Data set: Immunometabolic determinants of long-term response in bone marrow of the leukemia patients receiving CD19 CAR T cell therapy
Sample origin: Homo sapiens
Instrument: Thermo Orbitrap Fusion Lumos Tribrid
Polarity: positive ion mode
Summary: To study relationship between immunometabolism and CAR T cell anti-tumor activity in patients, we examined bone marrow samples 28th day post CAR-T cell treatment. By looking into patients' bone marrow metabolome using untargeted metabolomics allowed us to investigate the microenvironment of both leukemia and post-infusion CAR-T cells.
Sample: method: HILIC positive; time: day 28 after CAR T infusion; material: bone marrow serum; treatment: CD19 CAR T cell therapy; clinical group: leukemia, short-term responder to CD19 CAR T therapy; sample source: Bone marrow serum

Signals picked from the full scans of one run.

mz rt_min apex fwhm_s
497.4200 1.33 3.7e5 2
121.1012 1.33 3.6e5 10
171.1380 1.33 3.0e5 3
268.9986 1.33 2.8e5 4
510.4153 1.33 2.7e5 4
195.1379 1.33 2.6e5 11
594.5081 1.33 2.1e5 4
485.3573 1.33 2.1e5 7
197.1537 1.33 2.1e5 3
253.2526 1.34 1.5e6 6
614.5347 1.34 1.2e6 4
245.2264 1.34 1.1e6 7
484.3995 1.34 7.8e5 4
189.1637 1.34 5.2e5 5
573.4512 1.34 5.2e5 6
107.0855 1.34 4.8e5 11
133.1011 1.34 4.6e5 7
465.0291 1.34 4.2e5 2
395.9950 1.34 3.9e5 3
163.1481 1.34 3.8e5 14
352.3060 1.34 3.7e5 15
165.1275 1.34 3.7e5 4
293.2114 1.34 3.5e5 9
193.1587 1.34 2.4e5 7
110.0600 1.34 1.9e5 6
354.3366 1.34 1.9e5 9
575.4665 1.35 1.9e6 6
449.3624 1.35 1.7e6 6
405.3727 1.35 1.6e6 6
559.4720 1.35 1.5e6 5
612.5191 1.35 1.5e6 4
579.4970 1.35 1.5e6 6
91.0542 1.35 1.4e6 7
415.3570 1.35 1.4e6 4
557.4563 1.35 1.1e6 6
95.0855 1.35 1.1e6 9
597.5079 1.35 1.1e6 5
431.3518 1.35 1.1e6 5
561.4865 1.35 9.5e5 5
109.1012 1.35 9.0e5 9
